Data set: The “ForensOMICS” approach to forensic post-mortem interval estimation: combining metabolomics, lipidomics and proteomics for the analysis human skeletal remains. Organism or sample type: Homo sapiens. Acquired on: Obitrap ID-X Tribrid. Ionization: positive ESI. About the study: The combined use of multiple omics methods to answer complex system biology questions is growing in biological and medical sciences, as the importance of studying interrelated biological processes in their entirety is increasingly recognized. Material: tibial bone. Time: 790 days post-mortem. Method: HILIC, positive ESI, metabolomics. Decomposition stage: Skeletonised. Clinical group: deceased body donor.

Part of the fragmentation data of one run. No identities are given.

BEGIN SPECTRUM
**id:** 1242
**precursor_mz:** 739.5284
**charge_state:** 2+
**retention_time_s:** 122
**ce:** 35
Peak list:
1439.954 <0.10>;
1438.958 <0.11>;
1434.012 <0.13>;
1432.998 <0.61>;
899.531 <0.09>;
739.533 <0.25>;
353.217 <0.10>;
341.340 <0.11>;
221.137 <0.32>;
199.124 <0.16>;
177.111 <0.66>;
173.463 <0.76>;
173.454 <0.15>;
133.085 <1.00>
END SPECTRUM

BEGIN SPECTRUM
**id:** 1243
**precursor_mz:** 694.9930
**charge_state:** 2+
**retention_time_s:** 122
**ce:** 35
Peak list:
1345.953 <0.18>;
1331.176 <0.17>;
1128.464 <0.15>;
1096.768 <0.14>;
1051.483 <0.14>;
535.603 <0.18>;
283.262 <0.17>;
221.138 <0.25>;
210.894 <0.15>;
199.125 <0.21>;
177.111 <0.53>;
173.465 <0.78>;
173.456 <0.69>;
133.085 <1.00>
END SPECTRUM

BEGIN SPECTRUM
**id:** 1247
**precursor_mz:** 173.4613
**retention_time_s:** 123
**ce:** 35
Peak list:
173.465 <1.00>;
139.464 <0.15>;
139.195 <0.13>;
85.591 <0.13>;
69.393 <0.14>;
62.553 <0.13>;
62.464 <0.14>
END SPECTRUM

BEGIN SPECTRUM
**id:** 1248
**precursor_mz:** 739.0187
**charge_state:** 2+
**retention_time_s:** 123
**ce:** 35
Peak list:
1438.949 <0.10>;
1432.997 <0.13>;
1214.586 <0.11>;
1143.478 <0.12>;
960.587 <0.09>;
689.208 <0.09>;
354.759 <0.09>;
341.340 <0.19>;
309.191 <0.09>;
243.150 <0.11>;
221.138 <0.36>;
177.111 <0.47>;
173.460 <1.00>;
133.085 <0.95>
END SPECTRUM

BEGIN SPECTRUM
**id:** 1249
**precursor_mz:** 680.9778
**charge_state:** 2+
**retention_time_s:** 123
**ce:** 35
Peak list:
1168.846 <0.22>;
1124.822 <0.24>;
1080.796 <0.23>;
1036.768 <0.22>;
960.585 <0.18>;
672.979 <0.21>;
385.367 <0.21>;
341.341 <0.21>;
265.163 <0.22>;
229.651 <0.18>;
221.137 <0.39>;
177.111 <0.60>;
173.462 <0.73>;
133.085 <1.00>
END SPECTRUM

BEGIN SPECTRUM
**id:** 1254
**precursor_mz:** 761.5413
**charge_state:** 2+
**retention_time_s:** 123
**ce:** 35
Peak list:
1478.031 <0.14>;
1477.023 <0.67>;
987.573 <0.12>;
761.549 <0.49>;
664.182 <0.09>;
433.053 <0.08>;
350.545 <0.08>;
290.065 <0.08>;
278.740 <0.08>;
265.164 <0.10>;
221.137 <0.40>;
177.111 <0.45>;
173.463 <1.00>;
133.085 <1.00>
END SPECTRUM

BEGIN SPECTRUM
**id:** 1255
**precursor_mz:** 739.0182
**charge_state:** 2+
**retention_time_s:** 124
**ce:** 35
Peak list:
1435.004 <0.15>;
1434.002 <0.40>;
1433.003 <0.32>;
1073.397 <0.09>;
804.693 <0.10>;
265.164 <0.12>;
221.136 <0.16>;
199.124 <0.10>;
177.111 <0.49>;
173.466 <0.26>;
173.457 <0.70>;
161.116 <0.10>;
133.085 <1.00>;
131.070 <0.14>
END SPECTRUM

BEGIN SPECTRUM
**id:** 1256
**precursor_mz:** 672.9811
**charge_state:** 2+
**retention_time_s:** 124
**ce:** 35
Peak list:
1238.663 <0.13>;
1077.377 <0.12>;
1021.101 <0.13>;
741.020 <0.13>;
519.631 <0.11>;
343.135 <0.11>;
309.190 <0.10>;
272.245 <0.10>;
246.163 <0.11>;
184.780 <0.11>;
177.112 <0.12>;
173.467 <0.20>;
173.458 <1.00>;
133.085 <0.43>
END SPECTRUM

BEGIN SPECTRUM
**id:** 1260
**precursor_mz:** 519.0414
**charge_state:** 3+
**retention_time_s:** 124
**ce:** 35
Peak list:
591.357 <0.08>;
547.331 <0.08>;
385.367 <0.08>;
353.216 <0.06>;
341.341 <0.08>;
265.164 <0.09>;
243.151 <0.10>;
229.651 <0.07>;
221.137 <0.34>;
199.124 <0.15>;
177.111 <0.53>;
173.458 <0.20>;
155.098 <0.06>;
133.085 <1.00>
END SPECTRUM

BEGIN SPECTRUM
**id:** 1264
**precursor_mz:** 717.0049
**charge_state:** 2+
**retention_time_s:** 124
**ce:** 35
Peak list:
719.501 <0.19>;
719.011 <0.39>;
687.069 <0.18>;
556.798 <0.18>;
331.726 <0.20>;
324.311 <0.20>;
323.969 <0.18>;
283.262 <0.24>;
221.137 <0.22>;
177.111 <0.35>;
173.461 <0.46>;
147.369 <0.28>;
147.359 <0.32>;
133.085 <1.00>
END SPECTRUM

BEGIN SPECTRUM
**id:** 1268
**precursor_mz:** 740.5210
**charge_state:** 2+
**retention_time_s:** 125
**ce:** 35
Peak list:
1389.008 <0.12>;
740.524 <0.19>;
482.712 <0.11>;
456.820 <0.13>;
324.754 <0.13>;
301.066 <0.12>;
283.262 <0.17>;
257.423 <0.11>;
221.137 <0.17>;
199.125 <0.12>;
177.111 <0.40>;
173.466 <0.38>;
173.457 <0.76>;
133.085 <1.00>
END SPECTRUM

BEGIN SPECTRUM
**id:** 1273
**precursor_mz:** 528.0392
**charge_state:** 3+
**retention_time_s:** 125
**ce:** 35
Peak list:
679.406 <0.08>;
652.410 <0.11>;
635.382 <0.12>;
591.356 <0.11>;
397.243 <0.08>;
385.368 <0.08>;
327.201 <0.08>;
265.163 <0.08>;
221.138 <0.26>;
199.125 <0.16>;
177.111 <0.47>;
173.466 <0.33>;
173.456 <0.40>;
133.085 <1.00>
END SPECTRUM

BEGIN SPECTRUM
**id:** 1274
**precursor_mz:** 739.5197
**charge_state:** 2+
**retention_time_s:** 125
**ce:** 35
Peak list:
1454.948 <0.20>;
1432.997 <0.28>;
1152.845 <0.13>;
1149.130 <0.12>;
1097.002 <0.13>;
1013.987 <0.13>;
687.281 <0.12>;
627.076 <0.12>;
385.370 <0.13>;
221.182 <0.12>;
221.138 <0.25>;
177.111 <0.23>;
173.458 <1.00>;
133.085 <0.77>
END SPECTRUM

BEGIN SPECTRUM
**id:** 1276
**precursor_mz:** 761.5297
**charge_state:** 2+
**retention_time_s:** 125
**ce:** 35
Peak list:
1482.988 <0.11>;
1478.025 <0.12>;
1477.025 <0.39>;
1247.642 <0.10>;
960.578 <0.09>;
950.360 <0.12>;
753.026 <0.10>;
547.554 <0.09>;
221.137 <0.14>;
177.111 <0.28>;
175.096 <0.09>;
173.461 <1.00>;
133.085 <0.77>;
131.070 <0.11>
END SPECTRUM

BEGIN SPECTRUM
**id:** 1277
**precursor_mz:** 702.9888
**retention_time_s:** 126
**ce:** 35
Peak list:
496.342 <0.29>;
415.063 <0.22>;
333.266 <0.30>;
133.086 <0.40>;
89.060 <1.00>
END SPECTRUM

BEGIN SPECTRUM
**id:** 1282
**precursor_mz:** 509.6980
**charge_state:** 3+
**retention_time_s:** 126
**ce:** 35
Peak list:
943.568 <0.05>;
811.490 <0.05>;
313.309 <0.08>;
309.190 <0.08>;
265.163 <0.05>;
243.150 <0.05>;
221.137 <0.24>;
199.124 <0.13>;
177.111 <0.51>;
175.096 <0.05>;
173.464 <0.18>;
173.455 <0.10>;
133.085 <1.00>;
131.070 <0.05>
END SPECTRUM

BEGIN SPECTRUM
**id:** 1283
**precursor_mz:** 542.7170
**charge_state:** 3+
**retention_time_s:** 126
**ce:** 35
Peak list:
696.434 <0.14>;
652.413 <0.15>;
353.216 <0.18>;
341.341 <0.13>;
265.163 <0.12>;
221.639 <0.12>;
221.137 <0.64>;
199.125 <0.21>;
177.111 <1.00>;
175.096 <0.15>;
173.465 <0.14>;
173.457 <0.15>;
155.098 <0.16>;
146.093 <0.12>
END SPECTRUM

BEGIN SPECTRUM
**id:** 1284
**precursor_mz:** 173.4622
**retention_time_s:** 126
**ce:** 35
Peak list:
173.460 <1.00>;
147.380 <0.54>;
147.370 <0.65>;
147.361 <0.70>;
147.351 <0.49>;
147.340 <0.41>;
147.331 <0.48>;
139.411 <0.39>;
119.632 <0.43>;
119.006 <0.39>;
59.173 <0.34>;
59.071 <0.34>;
58.365 <0.34>;
51.774 <0.37>
END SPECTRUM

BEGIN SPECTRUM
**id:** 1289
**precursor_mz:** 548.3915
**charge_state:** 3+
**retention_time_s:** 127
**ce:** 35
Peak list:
635.385 <0.13>;
540.902 <0.12>;
342.344 <0.12>;
283.174 <0.17>;
265.164 <0.14>;
243.652 <0.13>;
243.150 <0.14>;
221.639 <0.19>;
221.137 <0.53>;
199.626 <0.15>;
199.124 <0.32>;
178.115 <0.32>;
177.111 <1.00>;
173.461 <0.68>
END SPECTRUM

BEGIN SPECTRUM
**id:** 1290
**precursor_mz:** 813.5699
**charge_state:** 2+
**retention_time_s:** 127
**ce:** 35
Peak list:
1437.960 <0.20>;
1349.912 <0.26>;
1305.881 <0.26>;
1273.730 <0.25>;
1261.851 <0.28>;
1185.674 <0.24>;
1141.650 <0.22>;
1097.621 <0.20>;
1053.599 <0.23>;
816.640 <0.32>;
816.060 <0.71>;
815.575 <1.00>;
807.062 <0.32>;
177.111 <0.60>
END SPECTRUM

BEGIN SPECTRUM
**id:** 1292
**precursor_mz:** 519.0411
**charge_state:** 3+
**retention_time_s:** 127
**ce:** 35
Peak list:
671.863 <0.08>;
608.381 <0.08>;
503.305 <0.08>;
353.215 <0.09>;
283.174 <0.09>;
265.163 <0.12>;
243.151 <0.10>;
221.138 <0.37>;
199.124 <0.28>;
177.111 <0.50>;
173.464 <0.48>;
173.455 <0.23>;
133.085 <1.00>;
131.070 <0.09>
END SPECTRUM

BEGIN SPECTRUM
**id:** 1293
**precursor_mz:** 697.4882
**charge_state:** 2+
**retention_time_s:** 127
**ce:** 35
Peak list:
1156.807 <0.11>;
855.514 <0.09>;
697.488 <0.21>;
689.472 <0.20>;
378.476 <0.09>;
353.216 <0.09>;
318.520 <0.09>;
309.191 <0.09>;
221.137 <0.24>;
199.124 <0.13>;
177.111 <0.46>;
173.467 <0.12>;
173.457 <0.65>;
133.085 <1.00>
END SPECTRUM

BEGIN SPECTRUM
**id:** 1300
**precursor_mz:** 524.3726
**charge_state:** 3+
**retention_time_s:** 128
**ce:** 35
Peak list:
592.362 <0.06>;
313.310 <0.07>;
309.190 <0.09>;
222.140 <0.09>;
221.639 <0.13>;
221.137 <0.20>;
199.626 <0.07>;
199.124 <0.16>;
178.115 <0.13>;
177.111 <0.45>;
173.466 <0.10>;
173.456 <0.16>;
134.088 <0.15>;
133.085 <1.00>
END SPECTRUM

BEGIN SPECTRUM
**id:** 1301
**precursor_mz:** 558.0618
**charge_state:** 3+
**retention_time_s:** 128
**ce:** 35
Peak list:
1431.405 <0.15>;
1377.934 <0.17>;
1240.312 <0.13>;
866.732 <0.14>;
425.010 <0.14>;
391.835 <0.12>;
353.216 <0.13>;
347.636 <0.13>;
309.190 <0.15>;
237.575 <0.12>;
221.137 <0.49>;
199.365 <0.13>;
177.111 <0.78>;
173.463 <1.00>
END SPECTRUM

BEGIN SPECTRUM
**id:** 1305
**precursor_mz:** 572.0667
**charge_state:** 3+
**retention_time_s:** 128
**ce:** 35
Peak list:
904.687 <0.20>;
679.408 <0.19>;
563.414 <0.23>;
385.367 <0.21>;
341.339 <0.23>;
309.189 <0.21>;
290.137 <0.34>;
265.164 <0.24>;
243.150 <0.17>;
221.137 <0.58>;
199.124 <0.41>;
177.111 <1.00>;
173.464 <0.68>;
173.455 <0.24>
END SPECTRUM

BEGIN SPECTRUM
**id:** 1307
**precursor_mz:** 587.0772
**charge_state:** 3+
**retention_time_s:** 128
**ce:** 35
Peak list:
1130.056 <0.13>;
718.104 <0.14>;
635.386 <0.16>;
475.585 <0.14>;
385.370 <0.17>;
311.315 <0.13>;
265.163 <0.14>;
243.150 <0.19>;
221.638 <0.16>;
221.137 <0.57>;
207.638 <0.13>;
199.124 <0.25>;
177.111 <0.86>;
173.459 <1.00>
END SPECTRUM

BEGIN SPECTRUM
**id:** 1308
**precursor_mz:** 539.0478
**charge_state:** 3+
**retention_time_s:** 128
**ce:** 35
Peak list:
327.201 <0.11>;
313.310 <0.18>;
309.190 <0.11>;
283.174 <0.13>;
222.141 <0.16>;
221.639 <0.17>;
221.137 <0.58>;
199.626 <0.15>;
199.125 <0.25>;
178.115 <0.21>;
177.613 <0.10>;
177.111 <1.00>;
155.098 <0.16>;
134.089 <0.30>
END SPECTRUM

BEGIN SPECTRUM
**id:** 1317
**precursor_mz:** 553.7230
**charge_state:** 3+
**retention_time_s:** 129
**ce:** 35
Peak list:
636.390 <0.13>;
357.336 <0.12>;
353.216 <0.12>;
313.309 <0.17>;
309.189 <0.13>;
283.174 <0.15>;
265.164 <0.14>;
222.141 <0.14>;
221.639 <0.24>;
221.137 <0.49>;
199.626 <0.16>;
199.125 <0.24>;
178.115 <0.24>;
177.111 <1.00>
END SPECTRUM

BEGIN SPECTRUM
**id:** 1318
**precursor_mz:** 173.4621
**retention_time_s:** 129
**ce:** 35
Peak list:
165.920 <0.37>;
148.885 <0.42>;
140.041 <0.35>;
101.078 <1.00>;
100.075 <0.87>;
95.889 <0.33>;
79.017 <0.32>
END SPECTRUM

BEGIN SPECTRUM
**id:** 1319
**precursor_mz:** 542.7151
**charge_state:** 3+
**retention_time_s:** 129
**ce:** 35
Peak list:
1445.059 <0.13>;
1215.510 <0.11>;
1128.965 <0.13>;
966.929 <0.11>;
777.152 <0.11>;
576.179 <0.10>;
417.955 <0.10>;
256.910 <0.11>;
249.958 <0.11>;
223.446 <0.09>;
221.138 <0.12>;
219.041 <0.10>;
177.111 <0.38>;
173.462 <1.00>
END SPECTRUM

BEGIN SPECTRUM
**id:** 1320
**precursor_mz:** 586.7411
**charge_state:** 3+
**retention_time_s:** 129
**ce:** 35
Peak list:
1651.362 <0.16>;
1331.185 <0.16>;
1017.518 <0.16>;
696.433 <0.17>;
524.747 <0.16>;
353.216 <0.18>;
341.340 <0.17>;
243.150 <0.16>;
221.137 <0.48>;
199.124 <0.18>;
177.111 <1.00>;
173.457 <0.18>;
155.098 <0.22>;
147.362 <0.24>
END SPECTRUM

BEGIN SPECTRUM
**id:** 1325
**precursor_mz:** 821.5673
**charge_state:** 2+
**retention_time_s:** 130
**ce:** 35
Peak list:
1557.058 <0.32>;
1425.431 <0.32>;
1233.637 <0.31>;
686.459 <0.29>;
455.057 <0.27>;
424.293 <0.31>;
353.216 <0.29>;
313.310 <0.32>;
226.069 <0.27>;
221.138 <0.76>;
192.952 <0.26>;
178.114 <0.28>;
177.111 <1.00>;
173.462 <0.45>
END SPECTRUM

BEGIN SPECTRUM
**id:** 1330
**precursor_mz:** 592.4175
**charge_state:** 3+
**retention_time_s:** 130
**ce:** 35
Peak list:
1702.440 <0.43>;
1195.766 <0.41>;
980.302 <0.36>;
691.762 <0.37>;
569.305 <0.34>;
405.038 <0.33>;
341.341 <0.36>;
278.523 <0.33>;
221.137 <0.61>;
217.755 <0.40>;
203.171 <0.33>;
199.124 <0.41>;
177.111 <1.00>;
173.457 <0.93>
END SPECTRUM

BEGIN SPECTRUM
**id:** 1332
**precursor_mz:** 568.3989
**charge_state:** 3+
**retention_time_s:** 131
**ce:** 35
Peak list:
826.236 <0.25>;
643.021 <0.20>;
628.223 <0.19>;
534.697 <0.20>;
499.825 <0.24>;
392.914 <0.20>;
328.277 <0.21>;
315.766 <0.20>;
275.726 <0.20>;
221.138 <0.23>;
182.640 <0.21>;
177.111 <0.40>;
173.461 <1.00>;
152.450 <0.17>
END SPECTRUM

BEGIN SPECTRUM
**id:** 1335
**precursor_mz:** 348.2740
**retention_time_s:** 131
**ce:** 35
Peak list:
246.146 <0.30>;
198.933 <0.29>;
173.116 <1.00>;
155.818 <0.34>;
155.106 <0.47>;
113.860 <0.28>;
109.101 <0.99>;
81.070 <0.37>;
75.026 <0.36>;
67.054 <0.37>
END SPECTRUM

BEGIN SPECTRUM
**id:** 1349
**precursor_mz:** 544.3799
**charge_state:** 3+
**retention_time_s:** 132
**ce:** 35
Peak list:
1591.774 <0.10>;
837.407 <0.09>;
782.865 <0.09>;
751.685 <0.09>;
642.314 <0.09>;
467.764 <0.09>;
420.814 <0.09>;
402.123 <0.11>;
329.305 <0.09>;
276.081 <0.09>;
222.465 <0.10>;
221.137 <0.14>;
177.111 <0.20>;
173.460 <1.00>
END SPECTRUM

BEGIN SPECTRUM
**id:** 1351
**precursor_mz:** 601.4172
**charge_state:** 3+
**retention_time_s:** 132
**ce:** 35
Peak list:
920.687 <0.29>;
828.507 <0.34>;
696.436 <0.44>;
592.928 <0.33>;
472.287 <0.36>;
221.137 <0.81>;
199.125 <0.33>;
177.111 <1.00>;
173.464 <0.33>;
173.457 <0.37>;
147.375 <0.36>;
147.365 <0.34>;
147.356 <0.49>;
147.347 <0.38>
END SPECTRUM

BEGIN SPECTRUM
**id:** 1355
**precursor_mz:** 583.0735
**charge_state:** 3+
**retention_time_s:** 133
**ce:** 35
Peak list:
353.216 <0.12>;
314.312 <0.12>;
313.309 <0.20>;
309.189 <0.12>;
251.664 <0.17>;
243.151 <0.19>;
222.141 <0.14>;
221.639 <0.15>;
221.137 <0.65>;
199.626 <0.14>;
199.124 <0.27>;
178.115 <0.15>;
177.111 <1.00>;
173.459 <0.77>
END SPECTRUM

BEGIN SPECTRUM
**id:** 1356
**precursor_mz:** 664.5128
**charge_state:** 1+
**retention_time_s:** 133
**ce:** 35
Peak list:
664.512 <1.00>;
649.838 <0.02>;
608.392 <0.05>;
552.331 <0.03>;
496.267 <0.06>;
495.263 <0.03>;
439.204 <0.02>;
424.339 <0.02>;
421.853 <0.02>;
384.139 <0.03>;
369.372 <0.02>;
192.204 <0.02>;
151.083 <0.02>;
100.111 <0.16>
END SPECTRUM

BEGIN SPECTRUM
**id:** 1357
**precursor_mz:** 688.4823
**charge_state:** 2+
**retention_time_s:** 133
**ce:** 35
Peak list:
1176.371 <0.29>;
1036.755 <0.30>;
889.032 <0.28>;
802.402 <0.26>;
696.651 <0.28>;
688.483 <0.72>;
584.088 <0.29>;
177.112 <0.56>;
173.458 <0.53>;
147.361 <0.41>;
147.351 <0.35>;
147.331 <0.27>;
133.085 <1.00>;
131.070 <0.33>
END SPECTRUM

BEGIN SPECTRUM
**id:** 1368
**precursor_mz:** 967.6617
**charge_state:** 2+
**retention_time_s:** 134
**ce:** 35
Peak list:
1917.135 <0.17>;
1698.154 <0.15>;
1660.623 <0.15>;
1128.939 <0.15>;
967.660 <1.00>;
959.651 <0.37>;
341.339 <0.17>;
229.650 <0.19>;
221.137 <0.44>;
199.125 <0.17>;
177.111 <0.69>;
175.096 <0.21>;
173.466 <0.19>;
173.456 <0.41>
END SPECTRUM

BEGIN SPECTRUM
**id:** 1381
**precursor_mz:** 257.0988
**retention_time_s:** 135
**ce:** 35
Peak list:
257.099 <1.00>;
236.026 <0.05>;
122.879 <0.05>;
96.931 <0.05>;
82.065 <0.06>;
60.080 <0.07>
END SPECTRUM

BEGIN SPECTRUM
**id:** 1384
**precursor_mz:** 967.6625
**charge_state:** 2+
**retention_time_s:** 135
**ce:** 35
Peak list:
1880.233 <0.12>;
1387.258 <0.08>;
1070.995 <0.08>;
969.662 <0.56>;
969.163 <0.25>;
731.777 <0.07>;
426.298 <0.08>;
359.727 <0.07>;
275.254 <0.07>;
268.294 <0.06>;
202.550 <0.07>;
177.112 <0.08>;
173.468 <0.15>;
173.458 <1.00>
END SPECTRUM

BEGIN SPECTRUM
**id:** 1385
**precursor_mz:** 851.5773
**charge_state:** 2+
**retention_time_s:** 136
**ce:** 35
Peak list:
851.579 <0.86>;
761.581 <0.64>;
589.780 <0.57>;
544.592 <0.64>;
296.444 <0.60>;
285.007 <0.75>;
194.662 <0.53>;
183.978 <0.48>;
179.413 <0.60>;
177.112 <0.61>;
173.458 <1.00>;
155.208 <0.54>;
143.964 <0.45>;
140.876 <0.45>
END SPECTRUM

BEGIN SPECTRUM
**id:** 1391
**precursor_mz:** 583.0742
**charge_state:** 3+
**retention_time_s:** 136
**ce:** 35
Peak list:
740.464 <0.14>;
635.388 <0.15>;
357.335 <0.15>;
353.218 <0.14>;
313.310 <0.16>;
309.189 <0.16>;
265.163 <0.12>;
251.665 <0.12>;
243.151 <0.24>;
221.138 <0.63>;
199.124 <0.30>;
177.111 <1.00>;
173.462 <0.14>;
155.099 <0.14>
END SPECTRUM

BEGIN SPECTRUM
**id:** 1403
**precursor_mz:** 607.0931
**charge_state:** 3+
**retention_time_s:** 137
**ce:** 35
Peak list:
1766.734 <0.21>;
591.353 <0.33>;
353.215 <0.28>;
341.341 <0.21>;
335.806 <0.18>;
265.163 <0.30>;
251.665 <0.19>;
243.150 <0.28>;
221.640 <0.29>;
221.137 <0.72>;
199.124 <0.41>;
177.111 <1.00>;
173.466 <0.20>;
173.457 <0.41>
END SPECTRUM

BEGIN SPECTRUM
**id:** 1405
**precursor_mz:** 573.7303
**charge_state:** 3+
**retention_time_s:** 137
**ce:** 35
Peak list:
1466.375 <0.53>;
1459.666 <0.60>;
1307.466 <0.54>;
1019.384 <0.50>;
818.706 <0.58>;
541.840 <0.56>;
355.133 <0.54>;
177.111 <0.79>;
173.461 <0.79>;
147.368 <0.84>;
147.358 <1.00>;
147.349 <0.75>;
147.341 <0.60>;
147.332 <0.57>
END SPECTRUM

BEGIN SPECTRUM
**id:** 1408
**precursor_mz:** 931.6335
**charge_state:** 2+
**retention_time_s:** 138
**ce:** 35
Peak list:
1494.021 <0.14>;
1405.974 <0.21>;
931.631 <1.00>;
923.620 <0.37>;
923.115 <0.14>;
357.335 <0.19>;
313.309 <0.26>;
309.189 <0.19>;
265.163 <0.15>;
221.137 <0.34>;
177.111 <0.74>;
175.096 <0.16>;
173.468 <0.33>;
173.455 <0.44>
END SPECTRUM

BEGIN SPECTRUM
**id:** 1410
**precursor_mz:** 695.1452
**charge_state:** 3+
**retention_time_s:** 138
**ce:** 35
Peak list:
1876.959 <0.17>;
1851.938 <0.18>;
1474.548 <0.20>;
1008.706 <0.15>;
679.408 <0.53>;
630.739 <0.15>;
556.617 <0.15>;
384.053 <0.15>;
341.341 <0.14>;
228.823 <0.13>;
221.138 <0.24>;
177.111 <0.79>;
173.466 <0.78>;
173.456 <1.00>
END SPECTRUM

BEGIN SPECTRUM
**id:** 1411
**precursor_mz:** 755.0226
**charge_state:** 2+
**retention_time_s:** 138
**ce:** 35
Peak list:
1170.892 <0.23>;
959.744 <0.23>;
921.177 <0.28>;
755.023 <0.38>;
449.768 <0.24>;
342.594 <0.22>;
315.265 <0.22>;
233.543 <0.22>;
177.111 <0.76>;
173.461 <0.40>;
147.379 <0.30>;
147.358 <0.42>;
147.350 <0.27>;
133.085 <1.00>
END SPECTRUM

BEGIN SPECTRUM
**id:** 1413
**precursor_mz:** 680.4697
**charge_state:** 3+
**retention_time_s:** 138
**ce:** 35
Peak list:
672.978 <0.60>;
664.454 <0.62>;
531.469 <0.28>;
530.046 <0.36>;
496.269 <0.35>;
442.075 <0.33>;
435.907 <0.29>;
401.401 <0.29>;
309.189 <0.35>;
221.137 <0.77>;
219.392 <0.29>;
212.216 <0.27>;
177.111 <1.00>;
173.460 <0.81>
END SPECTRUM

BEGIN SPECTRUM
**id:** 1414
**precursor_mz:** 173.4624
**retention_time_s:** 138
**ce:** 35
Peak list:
70.065 <1.00>;
69.043 <0.57>;
65.042 <0.49>;
61.014 <0.50>
END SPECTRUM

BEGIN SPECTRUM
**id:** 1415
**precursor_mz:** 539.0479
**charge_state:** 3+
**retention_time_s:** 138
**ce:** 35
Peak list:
941.340 <0.44>;
586.346 <0.47>;
551.568 <0.43>;
353.216 <0.46>;
246.090 <0.39>;
208.516 <0.34>;
177.112 <0.73>;
173.460 <1.00>;
165.315 <0.34>;
164.119 <0.35>;
154.370 <0.31>;
153.412 <0.32>;
148.631 <0.35>;
146.221 <0.32>
END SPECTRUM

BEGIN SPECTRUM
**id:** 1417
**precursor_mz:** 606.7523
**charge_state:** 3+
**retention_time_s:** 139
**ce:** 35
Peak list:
747.305 <0.56>;
685.951 <0.49>;
620.939 <0.57>;
434.699 <0.51>;
328.265 <0.47>;
221.137 <0.62>;
177.111 <0.96>;
173.464 <0.68>;
173.457 <0.61>;
147.377 <0.70>;
147.368 <0.62>;
147.360 <1.00>;
147.351 <0.66>;
147.342 <0.50>
END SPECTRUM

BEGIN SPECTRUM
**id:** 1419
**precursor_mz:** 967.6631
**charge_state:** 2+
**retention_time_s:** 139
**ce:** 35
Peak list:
1742.171 <0.11>;
1698.150 <0.12>;
1478.029 <0.11>;
1389.968 <0.11>;
967.659 <1.00>;
959.645 <0.30>;
385.367 <0.19>;
353.217 <0.11>;
341.340 <0.24>;
283.174 <0.13>;
265.163 <0.11>;
243.150 <0.11>;
221.137 <0.42>;
177.111 <0.71>
END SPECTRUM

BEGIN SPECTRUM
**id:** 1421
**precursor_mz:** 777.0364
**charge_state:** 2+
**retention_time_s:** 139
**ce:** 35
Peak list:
1445.288 <0.10>;
1257.865 <0.10>;
777.035 <0.33>;
620.103 <0.10>;
560.015 <0.08>;
445.483 <0.09>;
418.326 <0.09>;
323.602 <0.08>;
285.006 <0.09>;
225.780 <0.09>;
177.112 <0.18>;
173.460 <1.00>;
147.065 <0.09>;
133.085 <0.45>
END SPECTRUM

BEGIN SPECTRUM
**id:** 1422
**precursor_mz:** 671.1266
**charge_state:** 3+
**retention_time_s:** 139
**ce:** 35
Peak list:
1916.740 <0.25>;
865.593 <0.25>;
709.439 <0.16>;
397.241 <0.24>;
313.308 <0.21>;
309.189 <0.17>;
273.677 <0.17>;
251.663 <0.22>;
221.138 <0.43>;
207.637 <0.16>;
199.125 <0.33>;
177.111 <1.00>;
173.466 <0.73>;
173.456 <0.83>
END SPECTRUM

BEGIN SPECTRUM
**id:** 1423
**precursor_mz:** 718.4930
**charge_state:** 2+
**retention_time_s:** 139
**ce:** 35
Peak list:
1189.148 <0.39>;
1100.194 <0.40>;
1050.958 <0.41>;
718.495 <1.00>;
671.758 <0.44>;
627.967 <0.38>;
310.764 <0.39>;
214.888 <0.38>;
173.465 <0.58>;
147.371 <0.52>;
147.361 <0.70>;
147.352 <0.63>;
147.343 <0.41>;
133.085 <0.77>
END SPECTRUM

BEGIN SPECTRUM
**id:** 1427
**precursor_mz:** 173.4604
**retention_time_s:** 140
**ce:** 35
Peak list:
170.998 <0.34>;
143.182 <0.30>;
128.070 <0.83>;
117.023 <0.31>;
92.939 <0.32>;
90.022 <0.30>;
76.009 <0.33>;
70.065 <1.00>;
63.910 <0.32>;
61.976 <0.33>;
52.997 <0.29>;
50.969 <0.28>
END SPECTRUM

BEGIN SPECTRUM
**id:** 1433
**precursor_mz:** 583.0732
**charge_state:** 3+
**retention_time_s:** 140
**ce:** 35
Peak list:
1713.226 <0.47>;
1662.797 <0.42>;
1547.574 <0.46>;
763.514 <0.42>;
591.823 <0.41>;
538.547 <0.38>;
429.594 <0.40>;
284.099 <0.37>;
243.151 <0.38>;
221.138 <0.45>;
192.717 <0.37>;
177.112 <0.94>;
173.464 <1.00>;
173.456 <0.40>
END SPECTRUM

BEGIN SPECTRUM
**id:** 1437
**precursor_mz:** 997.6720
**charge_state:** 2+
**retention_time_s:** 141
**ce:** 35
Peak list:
1679.764 <0.16>;
997.679 <1.00>;
642.266 <0.19>;
490.090 <0.14>;
456.219 <0.16>;
448.721 <0.16>;
335.202 <0.15>;
303.012 <0.13>;
283.474 <0.13>;
280.364 <0.14>;
261.786 <0.13>;
221.138 <0.24>;
177.111 <0.40>;
173.460 <0.57>
END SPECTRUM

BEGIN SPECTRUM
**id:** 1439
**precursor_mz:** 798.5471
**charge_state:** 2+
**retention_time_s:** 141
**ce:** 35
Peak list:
1551.271 <0.24>;
1492.031 <0.20>;
1252.991 <0.21>;
798.545 <1.00>;
258.349 <0.15>;
252.928 <0.16>;
177.111 <0.34>;
173.458 <0.49>;
142.138 <0.14>;
134.691 <0.12>;
133.085 <0.35>
END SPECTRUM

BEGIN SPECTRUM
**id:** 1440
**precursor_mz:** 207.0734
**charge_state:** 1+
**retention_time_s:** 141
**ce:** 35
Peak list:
207.073 <1.00>;
177.089 <0.93>;
147.045 <0.90>;
128.914 <1.00>;
62.045 <0.81>
END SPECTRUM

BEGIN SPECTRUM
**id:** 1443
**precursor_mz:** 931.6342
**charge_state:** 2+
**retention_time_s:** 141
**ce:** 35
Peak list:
1625.088 <0.08>;
1448.993 <0.09>;
1316.916 <0.10>;
1268.768 <0.09>;
1251.756 <0.08>;
1136.698 <0.09>;
931.629 <1.00>;
357.335 <0.16>;
313.309 <0.16>;
309.189 <0.08>;
221.137 <0.18>;
177.111 <0.58>;
173.465 <0.55>;
173.454 <0.28>
END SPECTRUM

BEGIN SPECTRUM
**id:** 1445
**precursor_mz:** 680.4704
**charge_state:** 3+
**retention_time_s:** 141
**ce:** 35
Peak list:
672.979 <0.20>;
664.456 <0.26>;
608.391 <0.26>;
552.328 <0.19>;
353.215 <0.18>;
309.190 <0.17>;
265.164 <0.16>;
251.664 <0.18>;
243.150 <0.25>;
221.137 <0.31>;
199.125 <0.28>;
177.111 <1.00>;
173.466 <0.51>;
173.456 <0.85>
END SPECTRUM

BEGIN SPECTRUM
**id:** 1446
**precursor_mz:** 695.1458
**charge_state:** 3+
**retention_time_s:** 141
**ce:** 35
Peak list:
925.138 <0.15>;
903.132 <0.14>;
690.479 <0.17>;
679.410 <0.56>;
353.216 <0.22>;
342.343 <0.14>;
341.340 <0.19>;
309.189 <0.16>;
243.150 <0.18>;
221.639 <0.13>;
221.137 <0.52>;
178.114 <0.23>;
177.111 <1.00>;
173.463 <0.18>
END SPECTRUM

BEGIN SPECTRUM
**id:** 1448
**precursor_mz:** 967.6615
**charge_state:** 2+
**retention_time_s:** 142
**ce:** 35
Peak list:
1474.520 <0.14>;
1214.028 <0.12>;
967.659 <0.99>;
959.144 <0.31>;
945.414 <0.11>;
753.197 <0.14>;
642.273 <0.11>;
441.558 <0.13>;
341.341 <0.14>;
308.412 <0.11>;
225.899 <0.11>;
177.111 <0.23>;
173.458 <1.00>;
154.660 <0.11>
END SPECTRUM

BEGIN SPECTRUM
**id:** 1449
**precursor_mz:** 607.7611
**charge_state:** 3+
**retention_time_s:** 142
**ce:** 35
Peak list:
1517.495 <0.20>;
1467.506 <0.23>;
591.355 <0.58>;
540.945 <0.24>;
385.365 <0.24>;
290.467 <0.19>;
266.524 <0.19>;
221.639 <0.26>;
221.137 <0.19>;
194.777 <0.18>;
182.296 <0.19>;
177.111 <0.80>;
173.466 <0.85>;
173.456 <1.00>
END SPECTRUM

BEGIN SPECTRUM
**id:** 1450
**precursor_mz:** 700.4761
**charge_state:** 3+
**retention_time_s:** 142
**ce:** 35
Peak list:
1474.568 <0.21>;
1405.597 <0.20>;
1008.725 <0.23>;
910.116 <0.23>;
683.527 <0.58>;
531.935 <0.22>;
353.216 <0.35>;
313.309 <0.27>;
283.173 <0.32>;
265.164 <0.28>;
221.137 <0.79>;
177.111 <1.00>;
175.095 <0.21>;
173.463 <0.56>
END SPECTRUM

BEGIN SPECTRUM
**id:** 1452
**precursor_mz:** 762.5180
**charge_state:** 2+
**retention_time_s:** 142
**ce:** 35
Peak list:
1489.275 <0.42>;
1479.963 <0.48>;
884.921 <0.42>;
701.733 <0.52>;
517.693 <0.44>;
251.147 <0.42>;
177.112 <0.59>;
173.460 <1.00>;
147.394 <0.41>;
147.366 <0.54>;
147.357 <0.80>;
147.348 <0.76>;
147.331 <0.40>;
133.085 <0.80>
END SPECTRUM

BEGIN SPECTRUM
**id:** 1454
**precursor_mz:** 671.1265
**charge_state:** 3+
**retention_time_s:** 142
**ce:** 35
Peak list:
1096.792 <0.15>;
1052.759 <0.15>;
872.537 <0.15>;
844.077 <0.14>;
357.336 <0.14>;
341.775 <0.15>;
319.762 <0.22>;
309.189 <0.17>;
265.163 <0.15>;
251.664 <0.18>;
243.151 <0.35>;
221.137 <0.57>;
199.125 <0.32>;
177.111 <1.00>
END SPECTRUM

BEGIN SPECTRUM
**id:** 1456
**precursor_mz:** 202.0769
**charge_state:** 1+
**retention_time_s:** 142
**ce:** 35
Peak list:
202.077 <1.00>;
132.004 <0.03>;
61.084 <0.03>;
60.081 <0.03>
END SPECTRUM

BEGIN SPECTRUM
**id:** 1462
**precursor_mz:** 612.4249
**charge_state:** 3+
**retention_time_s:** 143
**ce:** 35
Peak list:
1649.976 <0.25>;
1542.081 <0.25>;
1488.573 <0.25>;
1200.654 <0.24>;
845.108 <0.24>;
653.302 <0.24>;
621.641 <0.26>;
595.476 <0.78>;
472.035 <0.23>;
313.309 <0.27>;
221.137 <0.50>;
199.124 <0.30>;
177.111 <1.00>;
173.458 <0.54>
END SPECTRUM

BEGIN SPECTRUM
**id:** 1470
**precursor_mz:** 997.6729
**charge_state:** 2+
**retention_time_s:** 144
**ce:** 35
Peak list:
1714.155 <0.11>;
1448.994 <0.11>;
1373.526 <0.11>;
997.679 <1.00>;
989.655 <0.24>;
872.128 <0.11>;
397.243 <0.11>;
357.337 <0.12>;
313.309 <0.17>;
265.163 <0.13>;
221.137 <0.19>;
199.125 <0.11>;
177.111 <0.48>;
173.459 <0.16>
END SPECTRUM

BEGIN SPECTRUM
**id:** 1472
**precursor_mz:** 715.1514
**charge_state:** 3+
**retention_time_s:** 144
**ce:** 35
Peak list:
1754.880 <0.35>;
910.122 <0.25>;
811.491 <0.26>;
715.153 <0.37>;
673.545 <0.22>;
510.460 <0.26>;
501.510 <0.25>;
357.337 <0.23>;
342.278 <0.24>;
221.137 <0.42>;
198.256 <0.22>;
177.111 <0.82>;
173.465 <1.00>;
173.455 <0.69>
END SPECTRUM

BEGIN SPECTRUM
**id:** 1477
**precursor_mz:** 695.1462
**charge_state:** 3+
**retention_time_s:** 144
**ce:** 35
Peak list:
916.565 <0.13>;
797.493 <0.13>;
385.367 <0.17>;
355.792 <0.19>;
353.216 <0.16>;
341.340 <0.17>;
283.173 <0.13>;
273.676 <0.16>;
265.163 <0.15>;
251.664 <0.15>;
221.137 <0.59>;
199.124 <0.20>;
177.111 <1.00>;
173.460 <0.70>
END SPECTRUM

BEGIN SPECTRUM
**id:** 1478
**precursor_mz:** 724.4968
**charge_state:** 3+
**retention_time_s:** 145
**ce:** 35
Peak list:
990.175 <0.17>;
385.368 <0.14>;
355.792 <0.16>;
353.216 <0.19>;
341.341 <0.24>;
309.190 <0.18>;
265.163 <0.19>;
251.664 <0.16>;
243.151 <0.15>;
229.651 <0.16>;
221.137 <0.67>;
199.124 <0.25>;
177.111 <1.00>;
173.459 <0.56>
END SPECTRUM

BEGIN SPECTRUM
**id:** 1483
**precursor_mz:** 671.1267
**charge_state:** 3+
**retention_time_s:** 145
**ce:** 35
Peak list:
1158.642 <0.16>;
910.117 <0.15>;
819.507 <0.15>;
665.789 <0.18>;
495.325 <0.15>;
477.313 <0.25>;
341.776 <0.14>;
265.164 <0.23>;
243.151 <0.17>;
221.137 <0.65>;
199.124 <0.22>;
177.111 <1.00>;
173.466 <0.55>;
173.456 <0.71>
END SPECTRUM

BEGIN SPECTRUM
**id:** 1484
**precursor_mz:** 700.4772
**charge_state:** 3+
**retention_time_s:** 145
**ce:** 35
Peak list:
954.145 <0.17>;
910.113 <0.16>;
397.242 <0.15>;
357.336 <0.22>;
341.775 <0.18>;
313.308 <0.20>;
265.163 <0.22>;
243.150 <0.16>;
221.137 <0.46>;
199.125 <0.23>;
177.111 <1.00>;
175.096 <0.17>;
173.467 <0.26>;
173.458 <0.92>
END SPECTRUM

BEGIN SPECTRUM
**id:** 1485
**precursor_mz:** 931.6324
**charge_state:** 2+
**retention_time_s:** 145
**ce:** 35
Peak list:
1340.892 <0.10>;
931.626 <0.20>;
745.231 <0.09>;
549.791 <0.09>;
451.899 <0.09>;
320.842 <0.07>;
300.359 <0.09>;
297.501 <0.09>;
277.978 <0.09>;
277.667 <0.10>;
270.258 <0.08>;
211.891 <0.07>;
173.463 <1.00>;
160.653 <0.07>
END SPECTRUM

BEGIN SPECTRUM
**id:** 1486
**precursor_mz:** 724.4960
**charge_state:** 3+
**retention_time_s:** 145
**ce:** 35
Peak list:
1124.816 <0.23>;
1080.796 <0.17>;
884.069 <0.16>;
804.377 <0.18>;
726.013 <0.16>;
717.003 <0.36>;
646.063 <0.16>;
341.341 <0.20>;
243.150 <0.17>;
221.137 <0.22>;
199.124 <0.16>;
177.111 <0.78>;
173.464 <1.00>;
173.455 <0.45>
END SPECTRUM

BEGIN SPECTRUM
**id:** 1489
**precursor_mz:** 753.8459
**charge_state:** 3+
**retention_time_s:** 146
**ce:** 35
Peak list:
1868.798 <0.17>;
753.841 <0.18>;
748.504 <0.18>;
355.791 <0.22>;
341.340 <0.25>;
309.190 <0.16>;
283.174 <0.18>;
265.164 <0.18>;
243.150 <0.19>;
229.650 <0.21>;
221.137 <0.48>;
199.124 <0.35>;
177.111 <1.00>;
173.463 <0.21>
END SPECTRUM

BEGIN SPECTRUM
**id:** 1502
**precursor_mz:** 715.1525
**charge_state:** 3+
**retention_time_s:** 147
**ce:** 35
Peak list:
954.148 <0.19>;
932.128 <0.16>;
397.243 <0.16>;
357.335 <0.15>;
341.776 <0.16>;
313.308 <0.26>;
309.189 <0.14>;
265.163 <0.15>;
243.150 <0.27>;
221.137 <0.56>;
199.124 <0.23>;
177.111 <1.00>;
173.465 <0.41>;
173.455 <0.35>
END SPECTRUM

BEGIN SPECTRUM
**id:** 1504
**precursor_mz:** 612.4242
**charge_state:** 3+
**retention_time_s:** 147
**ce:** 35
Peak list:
1753.171 <0.12>;
1474.511 <0.12>;
595.476 <0.32>;
364.783 <0.12>;
323.612 <0.09>;
283.172 <0.13>;
221.137 <0.11>;
192.419 <0.10>;
177.111 <0.23>;
173.459 <1.00>
END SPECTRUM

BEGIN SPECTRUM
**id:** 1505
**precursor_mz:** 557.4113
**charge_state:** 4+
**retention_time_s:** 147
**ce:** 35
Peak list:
1792.114 <0.42>;
1623.854 <0.40>;
1529.927 <0.47>;
660.251 <0.43>;
559.516 <1.00>;
552.541 <0.41>;
240.280 <0.32>;
199.124 <0.38>;
194.566 <0.34>;
183.002 <0.32>;
180.510 <0.31>;
177.111 <0.75>;
176.487 <0.38>;
173.460 <0.75>
END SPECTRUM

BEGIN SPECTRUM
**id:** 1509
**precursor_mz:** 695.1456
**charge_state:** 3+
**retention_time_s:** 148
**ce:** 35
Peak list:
1917.129 <0.16>;
1797.320 <0.18>;
1673.910 <0.17>;
1220.969 <0.15>;
1189.165 <0.16>;
1109.157 <0.14>;
609.418 <0.14>;
558.214 <0.15>;
428.740 <0.14>;
378.827 <0.16>;
221.137 <0.28>;
177.111 <0.35>;
173.464 <1.00>;
173.455 <0.47>
END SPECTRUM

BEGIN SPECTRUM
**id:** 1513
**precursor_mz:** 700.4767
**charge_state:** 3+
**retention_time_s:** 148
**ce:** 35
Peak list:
1861.065 <0.21>;
1610.515 <0.21>;
683.528 <0.69>;
319.763 <0.18>;
313.309 <0.32>;
309.190 <0.19>;
307.462 <0.17>;
283.174 <0.19>;
229.650 <0.20>;
221.137 <0.53>;
199.124 <0.35>;
177.111 <0.86>;
173.464 <1.00>;
173.454 <0.39>
END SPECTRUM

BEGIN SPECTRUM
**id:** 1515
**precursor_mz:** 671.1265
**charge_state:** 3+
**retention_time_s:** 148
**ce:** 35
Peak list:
1749.161 <0.20>;
960.591 <0.19>;
914.453 <0.19>;
828.520 <0.22>;
777.565 <0.21>;
575.222 <0.18>;
495.321 <0.22>;
477.313 <0.37>;
365.250 <0.21>;
270.968 <0.19>;
221.137 <0.29>;
177.111 <0.50>;
173.466 <0.71>;
173.456 <1.00>
END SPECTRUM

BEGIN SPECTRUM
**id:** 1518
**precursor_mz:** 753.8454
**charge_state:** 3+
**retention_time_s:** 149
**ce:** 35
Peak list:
1776.133 <0.09>;
1106.333 <0.09>;
959.971 <0.09>;
829.608 <0.09>;
643.614 <0.08>;
628.503 <0.08>;
583.563 <0.09>;
341.340 <0.08>;
311.633 <0.08>;
265.163 <0.09>;
243.150 <0.10>;
221.137 <0.16>;
177.111 <0.25>;
173.460 <1.00>
END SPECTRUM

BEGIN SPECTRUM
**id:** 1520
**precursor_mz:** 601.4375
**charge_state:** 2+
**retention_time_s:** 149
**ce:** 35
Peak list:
529.328 <0.10>;
465.861 <0.10>;
251.111 <0.09>;
224.895 <0.11>;
221.564 <0.09>;
221.137 <0.20>;
202.923 <0.10>;
186.445 <0.08>;
177.111 <0.18>;
175.866 <0.08>;
173.462 <1.00>;
172.564 <0.09>;
133.085 <0.41>;
129.412 <0.09>
END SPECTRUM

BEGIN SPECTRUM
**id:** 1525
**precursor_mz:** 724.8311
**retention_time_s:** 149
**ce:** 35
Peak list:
492.515 <0.07>;
437.385 <0.09>;
177.112 <0.21>;
133.086 <0.68>;
117.091 <0.19>;
112.958 <0.07>;
106.982 <0.07>;
89.060 <1.00>;
87.044 <0.25>
END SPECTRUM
